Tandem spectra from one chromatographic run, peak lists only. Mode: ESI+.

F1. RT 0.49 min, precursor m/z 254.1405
70.014 (0.07) / 84.033 (0.04) / 97.032 (0.03) / 98.016 (0.16) / 98.932 (0.05) / 110.030 (0.05) / 116.946 (0.04) / 120.041 (0.04) / 122.057 (0.04) / 125.033 (0.28) / 126.036 (0.02) / 129.064 (0.02) / 134.960 (0.03) / 136.040 (0.03) / 154.040 (0.02) / 155.049 (0.03) / 166.102 (0.08) / 167.087 (0.61) / 168.090 (0.06) / 175.089 (0.02) / 194.102 (0.28) / 195.086 (1.00) / 196.089 (0.10) / 220.085 (0.04) / 254.141 (0.14)

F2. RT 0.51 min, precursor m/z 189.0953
69.018 (0.03) / 70.013 (0.08) / 84.034 (0.20) / 86.049 (1.00) / 87.053 (0.05) / 103.011 (0.04) / 110.030 (0.09) / 116.028 (0.02) / 120.042 (0.10) / 122.032 (0.02) / 175.088 (0.03)

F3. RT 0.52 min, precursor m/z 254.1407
70.014 (0.06) / 84.033 (0.03) / 97.032 (0.04) / 98.016 (0.18) / 98.931 (0.03) / 110.030 (0.03) / 112.046 (0.02) / 116.946 (0.03) / 120.041 (0.09) / 122.057 (0.05) / 125.032 (0.30) / 154.040 (0.03) / 166.103 (0.09) / 167.087 (0.64) / 168.090 (0.07) / 194.102 (0.31) / 195.086 (1.00) / 196.090 (0.11) / 220.084 (0.03) / 237.112 (0.03) / 254.141 (0.16)

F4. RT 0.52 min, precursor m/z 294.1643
70.014 (0.10) / 84.033 (1.00) / 84.992 (0.11) / 85.036 (0.06) / 91.008 (0.05) / 98.932 (0.06) / 107.007 (0.36) / 110.030 (0.16) / 112.036 (0.11) / 112.994 (0.05) / 119.010 (0.05) / 120.041 (0.25) / 121.025 (0.04) / 127.049 (0.08) / 129.064 (0.23) / 130.049 (0.14) / 134.960 (0.04) / 135.032 (0.06) / 136.039 (0.62) / 137.043 (0.06) / 141.067 (0.08) / 146.025 (0.14) / 147.079 (0.09) / 155.048 (0.10) / 156.046 (0.04) / 163.055 (0.06) / 169.067 (0.12) / 174.025 (0.04) / 175.089 (0.07) / 191.054 (0.04) / 202.096 (0.14) / 247.123 (0.13) / 275.121 (0.46) / 276.126 (0.09) / 277.136 (0.05) / 292.149 (0.08)

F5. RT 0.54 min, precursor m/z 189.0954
69.019 (0.02) / 70.014 (0.09) / 72.029 (0.04) / 84.033 (0.29) / 86.049 (1.00) / 87.053 (0.04) / 91.009 (0.03) / 95.015 (0.03) / 103.010 (0.11) / 110.028 (0.15) / 112.045 (0.03) / 116.029 (0.04) / 120.041 (0.11) / 129.063 (0.06) / 130.052 (0.05) / 150.934 (0.02) / 158.061 (0.04) / 175.091 (0.04) / 185.076 (0.02)

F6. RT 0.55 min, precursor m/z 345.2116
70.014 (0.26) / 84.033 (0.19) / 86.050 (0.61) / 110.030 (0.14) / 112.046 (0.19) / 115.047 (0.13) / 116.030 (0.25) / 127.049 (0.08) / 129.064 (0.28) / 130.013 (0.08) / 130.060 (0.15) / 136.026 (0.30) / 143.083 (1.00) / 144.087 (0.08) / 147.043 (0.09) / 155.048 (0.10) / 156.080 (0.08) / 157.076 (0.05) / 158.060 (0.34) / 171.081 (0.10) / 173.062 (0.35) / 173.098 (0.08) / 175.089 (0.69) / 176.092 (0.06) / 183.120 (0.07) / 189.096 (0.28) / 192.934 (0.09) / 197.075 (0.09) / 210.947 (0.17) / 225.148 (0.13) / 244.107 (0.13) / 271.160 (0.09) / 287.016 (0.08) / 310.174 (0.11) / 328.186 (0.08) / 345.213 (0.70)

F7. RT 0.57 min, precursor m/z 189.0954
69.018 (0.03) / 70.013 (0.15) / 71.018 (0.02) / 72.031 (0.03) / 82.015 (0.03) / 84.034 (0.58) / 85.036 (0.03) / 86.050 (1.00) / 87.053 (0.08) / 91.010 (0.07) / 93.025 (0.02) / 102.008 (0.03) / 103.013 (0.17) / 110.030 (0.34) / 112.045 (0.03) / 113.028 (0.02) / 115.011 (0.03) / 115.046 (0.02) / 116.030 (0.06) / 120.041 (0.34) / 121.045 (0.03) / 129.066 (0.03) / 130.052 (0.08) / 130.926 (0.03) / 132.064 (0.02) / 136.017 (0.02) / 136.036 (0.03) / 139.052 (0.04) / 140.039 (0.03) / 143.056 (0.02) / 143.085 (0.02) / 146.026 (0.05) / 156.045 (0.04) / 158.059 (0.04) / 167.059 (0.02) / 175.089 (0.15)

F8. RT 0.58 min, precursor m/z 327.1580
70.014 (0.49) / 84.033 (0.29) / 86.013 (0.14) / 110.030 (0.44) / 112.046 (0.22) / 115.046 (0.12) / 127.049 (1.00) / 128.051 (0.08) / 129.065 (0.52) / 136.039 (0.30) / 142.063 (0.11) / 143.045 (0.09) / 147.078 (0.11) / 155.048 (0.72) / 156.047 (0.20) / 156.059 (0.18) / 171.045 (0.15) / 173.061 (0.11) / 175.090 (0.19) / 185.075 (0.10) / 189.059 (0.14) / 191.098 (0.08) / 197.075 (0.12) / 219.111 (0.31) / 226.130 (0.09) / 233.110 (0.15) / 237.114 (0.08) / 244.144 (0.16) / 245.002 (0.09) / 254.140 (0.10) / 255.128 (0.10) / 283.170 (0.30) / 287.015 (0.41) / 301.171 (0.10) / 311.167 (0.60) / 312.166 (0.10)

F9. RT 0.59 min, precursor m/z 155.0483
63.944 (0.01) / 70.014 (0.57) / 71.017 (0.02) / 72.886 (0.03) / 78.972 (0.08) / 80.002 (0.02) / 82.017 (0.42) / 83.023 (0.04) / 84.033 (0.04) / 84.992 (0.13) / 90.903 (0.06) / 97.031 (0.02) / 98.016 (0.06) / 99.048 (0.08) / 108.917 (0.01) / 110.019 (0.05) / 114.002 (0.05) / 125.032 (0.02) / 127.049 (0.40) / 128.051 (0.03) / 132.919 (0.03) / 138.018 (0.02) / 150.935 (0.04) / 153.032 (0.03) / 155.048 (1.00)

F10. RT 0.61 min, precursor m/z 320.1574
70.014 (0.08) / 83.997 (0.02) / 84.033 (0.07) / 84.993 (0.04) / 98.016 (0.15) / 107.007 (0.08) / 110.029 (0.05) / 112.046 (0.06) / 115.047 (0.03) / 116.029 (0.02) / 120.042 (0.54) / 121.044 (0.05) / 127.049 (0.04) / 129.065 (0.05) / 130.012 (0.03) / 134.024 (0.06) / 135.030 (0.03) / 136.040 (0.16) / 146.025 (0.04) / 155.049 (0.12) / 156.047 (0.02) / 158.060 (0.03) / 163.055 (0.02) / 166.055 (0.24) / 167.058 (0.02) / 175.089 (0.12) / 188.079 (0.06) / 216.077 (0.16) / 233.106 (0.42) / 234.112 (0.06) / 260.120 (0.03) / 261.104 (1.00) / 262.107 (0.15) / 303.130 (0.04) / 305.145 (0.03) / 320.158 (0.23)

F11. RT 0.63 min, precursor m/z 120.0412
64.988 (0.04) / 76.989 (0.12) / 80.000 (0.03) / 91.009 (0.47) / 92.012 (0.04) / 93.011 (0.04) / 93.023 (0.03) / 95.004 (0.12) / 102.003 (0.13) / 103.011 (1.00) / 104.014 (0.08) / 105.003 (0.22) / 106.008 (0.02) / 117.015 (0.02) / 118.026 (0.13) / 120.043 (0.08)

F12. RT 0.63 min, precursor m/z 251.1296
70.014 (0.03) / 82.005 (0.02) / 83.013 (0.02) / 86.049 (0.02) / 92.999 (0.02) / 98.016 (0.09) / 110.030 (0.35) / 122.057 (0.03) / 125.032 (0.21) / 154.041 (0.03) / 166.030 (0.03) / 167.087 (0.28) / 178.105 (0.11) / 194.102 (0.05) / 195.086 (1.00) / 223.132 (0.03) / 251.130 (0.08)

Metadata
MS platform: impact HD
Preparation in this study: Culture extracts by C18 SPE, resuspended in 80% methanol with amitriptyline standard; UltiMate 3000 UPLC, Kinetex C18 column (50x2.1 mm), Maxis Q-TOF, ESI positive, 5-100% acetonitrile gradient.
Setting: growth temperature 28 C
Extract: methanol
Medium: DSMZ medium 1
Run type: medium control
Study: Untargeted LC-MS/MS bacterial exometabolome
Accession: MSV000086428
